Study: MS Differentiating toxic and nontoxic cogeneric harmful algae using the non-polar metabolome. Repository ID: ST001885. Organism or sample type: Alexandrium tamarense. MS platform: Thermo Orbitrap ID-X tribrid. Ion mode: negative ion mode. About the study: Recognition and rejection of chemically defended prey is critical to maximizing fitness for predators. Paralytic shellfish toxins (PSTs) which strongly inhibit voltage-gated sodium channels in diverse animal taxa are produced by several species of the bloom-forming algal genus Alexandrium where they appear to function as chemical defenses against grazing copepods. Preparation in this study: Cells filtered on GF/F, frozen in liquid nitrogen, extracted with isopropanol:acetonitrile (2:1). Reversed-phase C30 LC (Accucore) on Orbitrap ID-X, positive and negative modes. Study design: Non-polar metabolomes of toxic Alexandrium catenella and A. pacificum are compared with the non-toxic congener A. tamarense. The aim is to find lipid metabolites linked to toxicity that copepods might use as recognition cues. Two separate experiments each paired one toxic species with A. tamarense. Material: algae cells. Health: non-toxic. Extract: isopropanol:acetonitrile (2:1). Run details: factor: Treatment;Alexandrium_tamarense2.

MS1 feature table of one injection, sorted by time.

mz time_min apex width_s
353.306 2.16 3.3e5 6
564.344 2.16 3.3e5 4
325.184 2.16 3.0e5 5
475.268 2.16 2.5e5 4
585.437 2.16 2.4e5 9
867.582 2.16 2.2e5 3
727.388 2.16 2.0e5 5
529.318 2.16 1.9e5 4
877.462 2.16 1.9e5 10
1063.047 2.16 1.6e5 2
683.510 2.16 1.4e5 6
491.375 2.16 1.3e5 9
499.201 2.16 1.3e5 2
1055.467 2.17 7.7e5 3
1283.546 2.17 6.6e5 3
377.236 2.17 5.7e5 6
499.401 2.17 2.9e5 8
765.410 2.17 2.4e5 3
759.445 2.17 2.3e5 3
753.516 2.17 1.9e5 8
969.504 2.17 1.9e5 6
558.192 2.17 1.8e5 4
663.484 2.17 1.2e5 6
1010.464 2.18 3.0e5 3
961.517 2.18 2.9e5 5
1465.970 2.18 1.8e5 20
505.354 2.18 1.5e5 3
966.541 2.18 1.4e5 4
825.468 2.18 1.2e5 2
439.274 2.19 6.5e5 3
355.321 2.19 4.6e5 3
379.252 2.19 3.2e5 2
503.315 2.19 2.9e5 4
705.404 2.19 2.5e5 10
449.268 2.19 2.3e5 3
489.302 2.19 1.9e5 4
539.233 2.19 1.5e5 2
1144.125 2.19 1.2e5 3
847.452 2.20 4.3e5 6
1215.376 2.20 3.8e5 3
721.177 2.20 2.9e5 4
748.868 2.20 2.0e5 5
487.320 2.20 1.8e5 4
299.099 2.20 1.5e5 11
725.376 2.21 7.7e5 4
301.217 2.21 7.2e5 3
401.143 2.21 4.4e5 3
560.380 2.21 1.8e5 3
1023.068 2.21 1.4e5 3
767.426 2.21 6.6e5 4
369.207 2.21 2.8e5 3
1726.069 2.21 2.8e5 3
852.466 2.21 2.1e5 4
777.456 2.21 1.7e5 5
1061.466 2.21 1.4e5 3
339.232 2.22 4.7e5 3
703.338 2.22 3.3e5 4
667.903 2.22 3.3e5 2
1432.810 2.22 3.1e5 3
1415.785 2.22 2.9e5 3
489.278 2.22 2.6e5 4
552.332 2.22 2.3e5 7
1011.986 2.22 2.1e5 2
795.457 2.22 1.9e5 4
1071.531 2.22 1.8e5 9
667.403 2.22 1.8e5 3
176.826 2.22 1.6e5 4
356.288 2.22 1.5e5 6
708.887 2.23 5.8e5 3
172.832 2.23 4.9e5 5
853.478 2.23 4.9e5 3
885.409 2.23 3.3e5 3
483.300 2.23 2.6e5 4
926.600 2.23 1.8e5 4
667.361 2.23 1.5e5 3
427.379 2.23 1.5e5 5
816.512 2.24 6.3e5 3
907.510 2.24 5.7e5 3
797.473 2.24 5.3e5 3
401.268 2.24 4.4e5 3
711.231 2.24 4.0e5 3
493.358 2.24 3.8e5 3
758.439 2.24 3.4e5 2
439.262 2.24 3.4e5 2
453.195 2.24 3.3e5 2
378.143 2.24 3.2e5 3
1756.114 2.24 3.0e5 4
699.195 2.24 2.9e5 3
1710.109 2.24 2.5e5 4
818.543 2.24 2.4e5 4
891.514 2.24 2.0e5 3
404.302 2.24 1.8e5 2
727.226 2.24 1.6e5 7
718.379 2.24 1.5e5 3
839.441 2.24 1.5e5 6
1033.539 2.24 1.5e5 4
355.285 2.25 7.0e5 10
825.444 2.25 6.0e5 4
781.436 2.25 3.7e5 4
658.372 2.25 3.7e5 3
